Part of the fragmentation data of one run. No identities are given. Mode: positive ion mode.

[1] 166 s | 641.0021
| m/z | rel. int. |
|---|---|
| 327.218 | 139 |
| 517.991 | 88 |
| 602.023 | 999 |
| 603.028 | 141 |
| 622.026 | 137 |
| 623.026 | 86 |
| 641.004 | 229 |

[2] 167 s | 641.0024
| m/z | rel. int. |
|---|---|
| 434.864 | 91 |
| 540.010 | 127 |
| 602.021 | 999 |
| 622.032 | 181 |
| 641.011 | 237 |

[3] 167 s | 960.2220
| m/z | rel. int. |
|---|---|
| 150.067 | 82 |
| 226.937 | 62 |
| 243.093 | 51 |
| 268.114 | 56 |
| 295.150 | 52 |
| 339.183 | 634 |
| 340.188 | 94 |
| 341.196 | 380 |
| 342.202 | 51 |
| 357.194 | 168 |
| 386.197 | 55 |
| 391.182 | 67 |
| 409.204 | 53 |
| 420.182 | 296 |
| 422.196 | 50 |
| 622.021 | 71 |
| 644.010 | 999 |
| 645.013 | 175 |
| 945.467 | 45 |

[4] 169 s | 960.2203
| m/z | rel. int. |
|---|---|
| 90.946 | 45 |
| 150.066 | 179 |
| 187.101 | 90 |
| 215.101 | 213 |
| 216.102 | 56 |
| 243.101 | 250 |
| 268.115 | 122 |
| 295.152 | 84 |
| 326.140 | 64 |
| 339.184 | 723 |
| 340.182 | 109 |
| 340.877 | 45 |
| 341.195 | 233 |
| 357.194 | 147 |
| 358.199 | 45 |
| 386.199 | 58 |
| 391.189 | 57 |
| 409.204 | 96 |
| 420.187 | 770 |
| 421.186 | 147 |
| 503.220 | 54 |
| 537.269 | 50 |
| 622.036 | 59 |
| 644.010 | 999 |
| 645.015 | 182 |
| 646.010 | 48 |
| 945.485 | 245 |
| 946.471 | 62 |

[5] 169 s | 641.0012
| m/z | rel. int. |
|---|---|
| 341.197 | 85 |
| 540.012 | 94 |
| 602.019 | 999 |
| 603.047 | 119 |
| 622.032 | 137 |

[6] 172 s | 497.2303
| m/z | rel. int. |
|---|---|
| 140.081 | 109 |
| 150.067 | 518 |
| 151.068 | 77 |
| 168.079 | 48 |
| 271.102 | 56 |
| 274.129 | 325 |
| 275.133 | 110 |
| 280.107 | 70 |
| 302.114 | 60 |
| 308.117 | 45 |
| 314.131 | 60 |
| 327.138 | 81 |
| 329.140 | 43 |
| 336.146 | 85 |
| 341.142 | 56 |
| 350.146 | 79 |
| 359.150 | 118 |
| 389.661 | 44 |
| 416.675 | 54 |
| 438.691 | 194 |
| 447.148 | 47 |
| 447.696 | 82 |
| 448.193 | 79 |
| 475.216 | 102 |
| 475.728 | 46 |
| 488.221 | 161 |
| 489.225 | 44 |
| 497.229 | 999 |

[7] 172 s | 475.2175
| m/z | rel. int. |
|---|---|
| 70.029 | 103 |
| 136.087 | 139 |
| 140.080 | 249 |
| 150.066 | 999 |
| 151.071 | 79 |
| 168.079 | 305 |
| 181.115 | 116 |
| 207.092 | 66 |
| 224.085 | 73 |
| 258.089 | 116 |
| 268.114 | 185 |
| 269.134 | 62 |
| 271.093 | 188 |
| 272.091 | 67 |
| 274.130 | 284 |
| 278.103 | 69 |
| 280.097 | 63 |
| 295.158 | 127 |
| 314.134 | 93 |
| 328.128 | 78 |
| 337.135 | 89 |
| 353.209 | 127 |
| 357.703 | 159 |
| 366.708 | 90 |
| 367.211 | 89 |
| 417.178 | 179 |
| 417.673 | 66 |
| 475.217 | 640 |

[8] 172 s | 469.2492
| m/z | rel. int. |
|---|---|
| 70.030 | 130 |
| 136.086 | 602 |
| 140.081 | 999 |
| 141.083 | 91 |
| 150.067 | 786 |
| 151.070 | 116 |
| 153.115 | 79 |
| 167.057 | 134 |
| 168.079 | 640 |
| 181.112 | 155 |
| 209.110 | 155 |
| 224.087 | 202 |
| 264.157 | 146 |
| 268.116 | 290 |
| 269.134 | 92 |
| 292.156 | 92 |
| 295.152 | 245 |
| 331.685 | 91 |
| 334.168 | 108 |
| 343.704 | 91 |
| 352.706 | 90 |
| 353.217 | 124 |
| 357.703 | 196 |
| 358.206 | 103 |
| 366.708 | 134 |
| 385.204 | 85 |
| 417.209 | 255 |
| 435.218 | 143 |

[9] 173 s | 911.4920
| m/z | rel. int. |
|---|---|
| 150.068 | 170 |
| 153.113 | 29 |
| 155.058 | 30 |
| 158.942 | 30 |
| 167.058 | 80 |
| 181.114 | 137 |
| 209.110 | 409 |
| 210.112 | 117 |
| 225.105 | 219 |
| 226.110 | 49 |
| 250.106 | 129 |
| 264.153 | 107 |
| 274.135 | 45 |
| 292.151 | 142 |
| 295.154 | 132 |
| 296.154 | 37 |
| 309.154 | 35 |
| 326.159 | 47 |
| 386.200 | 999 |
| 387.205 | 255 |
| 391.187 | 260 |
| 469.245 | 206 |
| 470.245 | 30 |
| 622.040 | 30 |
| 685.354 | 43 |
| 752.407 | 79 |
| 893.480 | 196 |
| 894.487 | 112 |

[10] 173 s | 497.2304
| m/z | rel. int. |
|---|---|
| 140.081 | 105 |
| 150.067 | 603 |
| 151.069 | 68 |
| 168.078 | 72 |
| 274.130 | 432 |
| 275.134 | 81 |
| 280.102 | 62 |
| 293.110 | 66 |
| 302.115 | 66 |
| 314.135 | 49 |
| 328.133 | 36 |
| 336.148 | 112 |
| 350.146 | 60 |
| 359.150 | 97 |
| 359.651 | 49 |
| 364.114 | 47 |
| 416.678 | 36 |
| 438.688 | 88 |
| 439.189 | 79 |
| 447.153 | 59 |
| 447.694 | 54 |
| 466.210 | 37 |
| 475.217 | 104 |
| 475.717 | 88 |
| 488.223 | 148 |
| 488.726 | 122 |
| 489.231 | 48 |
| 497.230 | 999 |

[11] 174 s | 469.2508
| m/z | rel. int. |
|---|---|
| 70.028 | 190 |
| 136.086 | 691 |
| 140.081 | 909 |
| 141.085 | 135 |
| 150.067 | 999 |
| 151.070 | 100 |
| 153.115 | 85 |
| 168.080 | 644 |
| 181.112 | 252 |
| 186.128 | 164 |
| 209.109 | 111 |
| 224.085 | 196 |
| 251.125 | 98 |
| 264.157 | 152 |
| 268.115 | 408 |
| 269.133 | 193 |
| 274.131 | 87 |
| 292.152 | 80 |
| 295.153 | 175 |
| 352.176 | 94 |
| 352.710 | 87 |
| 357.705 | 313 |
| 358.204 | 133 |
| 366.710 | 173 |
| 385.204 | 75 |
| 417.208 | 266 |
| 418.215 | 88 |
| 435.218 | 173 |

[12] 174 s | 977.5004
| m/z | rel. int. |
|---|---|
| 357.190 | 8 |
| 457.197 | 5 |
| 497.229 | 65 |
| 497.732 | 40 |
| 498.229 | 15 |
| 506.234 | 9 |
| 506.733 | 8 |
| 622.025 | 6 |
| 626.308 | 8 |
| 933.476 | 10 |
| 934.493 | 6 |
| 959.495 | 14 |
| 974.494 | 7 |
| 974.993 | 7 |
| 977.501 | 999 |

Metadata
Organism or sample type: Cyanobacteria
Mass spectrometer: maXis
Study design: Cyanobacteria crude extracts and solid-phase extraction (SPE) fractions were analysed by LC-MS/MS for molecular networking. The runs include extracts, fractions, pooled QC and methanol blanks, with no designed comparison between conditions.
Method: C18 reversed phase, ESI, maXis Q-TOF
Title: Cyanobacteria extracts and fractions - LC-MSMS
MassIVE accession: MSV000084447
